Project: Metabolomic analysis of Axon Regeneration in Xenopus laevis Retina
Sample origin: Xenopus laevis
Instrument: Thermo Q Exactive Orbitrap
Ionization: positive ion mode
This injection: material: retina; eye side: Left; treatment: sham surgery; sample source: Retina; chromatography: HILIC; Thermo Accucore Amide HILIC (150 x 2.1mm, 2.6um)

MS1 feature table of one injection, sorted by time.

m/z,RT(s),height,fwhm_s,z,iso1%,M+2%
340.393,88,1.1e5,6,1,28,-
503.333,88,1.1e5,5,-,-,-
301.074,88,1.1e5,8,-,-,-
127.123,88,1.1e5,5,-,-,-
437.192,88,1.1e5,5,-,-,-
270.278,88,1.1e5,5,-,-,-
318.278,88,1.1e5,5,-,-,-
414.214,88,1.1e5,4,-,-,-
453.208,88,1.0e5,5,-,-,-
519.328,88,1.0e5,5,-,-,-
399.307,88,1.0e5,5,-,-,-
331.208,88,1.0e5,5,-,-,-
158.154,88,9.9e4,5,-,-,-
228.268,88,9.8e4,5,-,-,-
270.315,88,9.6e4,6,-,-,-
160.133,88,9.3e4,5,-,-,-
121.016,88,9.3e4,5,-,-,-
226.951,88,9.0e4,5,-,-,-
366.320,88,8.9e4,6,-,-,-
635.411,88,8.8e4,4,-,-,-
533.343,88,8.7e4,5,-,-,-
563.354,88,8.7e4,5,-,-,-
123.055,94,2.7e5,4,-,-,-
195.122,94,1.7e5,4,-,-,-
284.206,94,1.7e5,4,-,-,-
179.063,94,1.6e5,4,-,-,-
134.079,94,1.4e5,4,-,-,-
121.016,95,2.5e5,6,-,-,-
328.141,98,9.5e4,4,-,-,-
125.107,101,9.3e5,4,1,9,-
256.299,101,9.3e5,4,1,20,-
300.201,101,9.2e5,6,1,14,-
282.315,101,9.1e5,4,1,20,-
217.104,101,9.0e5,4,1,9,-
132.102,101,8.8e5,4,-,-,-
261.130,101,8.6e5,4,1,12,-
476.305,101,8.2e5,6,1,21,-
144.982,101,7.6e5,4,-,-,-
388.240,101,7.6e5,6,1,23,-
483.164,101,7.4e5,6,1,31,-
130.159,101,6.8e5,4,-,-,-
527.310,101,6.5e5,6,1,32,-
349.182,101,6.5e5,4,1,15,-
288.289,101,6.3e5,4,1,17,-
256.175,101,6.0e5,6,1,9,-
324.150,101,5.9e5,4,1,20,-
141.102,101,5.8e5,4,-,-,-
348.325,101,5.6e5,4,1,24,10
460.268,101,5.6e5,4,1,27,-
277.113,101,5.5e5,4,1,19,-
473.263,101,5.4e5,6,-,-,-
393.208,101,5.3e5,6,1,19,-
393.285,101,5.2e5,4,1,20,-
391.192,101,5.2e5,4,1,19,-
182.128,101,5.1e5,4,1,13,-
141.138,101,5.1e5,4,-,-,-
273.166,101,5.0e5,4,1,11,-
365.156,101,5.0e5,4,-,-,-
409.182,101,4.9e5,4,-,-,-
139.123,101,4.9e5,4,-,-,-
576.409,101,4.9e5,6,1,37,-
330.199,101,4.6e5,6,1,21,-
453.208,101,4.6e5,4,1,14,-
488.357,101,4.4e5,6,1,33,-
95.061,101,4.2e5,4,-,-,-
296.294,101,4.2e5,4,-,-,-
597.338,101,4.2e5,4,1,31,-
212.149,101,4.1e5,4,-,-,-
330.226,101,4.1e5,6,1,21,-
664.461,101,4.0e5,6,1,40,-
321.130,101,3.9e5,4,1,25,-
437.234,101,3.9e5,6,1,27,-
100.112,101,3.8e5,4,-,-,-
641.365,101,3.8e5,4,1,31,16
421.316,101,3.7e5,4,1,29,-
106.046,101,3.7e5,5,-,-,-
118.086,101,3.7e5,4,-,-,-
118.123,101,3.6e5,4,-,-,-
298.346,101,3.6e5,4,1,22,-
532.382,101,3.6e5,12,1,33,-
121.016,101,3.6e5,5,-,-,-
443.333,101,3.5e5,4,-,-,-
87.092,101,3.5e5,4,-,-,-
85.076,101,3.4e5,4,-,-,-
438.378,101,3.4e5,4,1,23,-
429.371,101,3.4e5,6,1,31,-
169.133,101,3.3e5,4,-,-,-
312.289,101,3.3e5,4,-,-,-
277.104,101,3.2e5,4,-,-,-
708.487,101,3.2e5,6,-,-,-
193.133,101,3.2e5,6,-,-,-
553.312,101,3.1e5,4,-,-,-
462.241,101,3.1e5,6,-,-,-
481.261,101,3.1e5,6,1,25,-
153.138,101,3.0e5,4,-,-,-
497.234,101,3.0e5,4,1,23,-
342.101,101,3.0e5,4,-,-,-
123.055,101,3.0e5,4,-,-,-
685.391,101,3.0e5,4,1,38,-
432.237,101,2.9e5,4,1,26,-
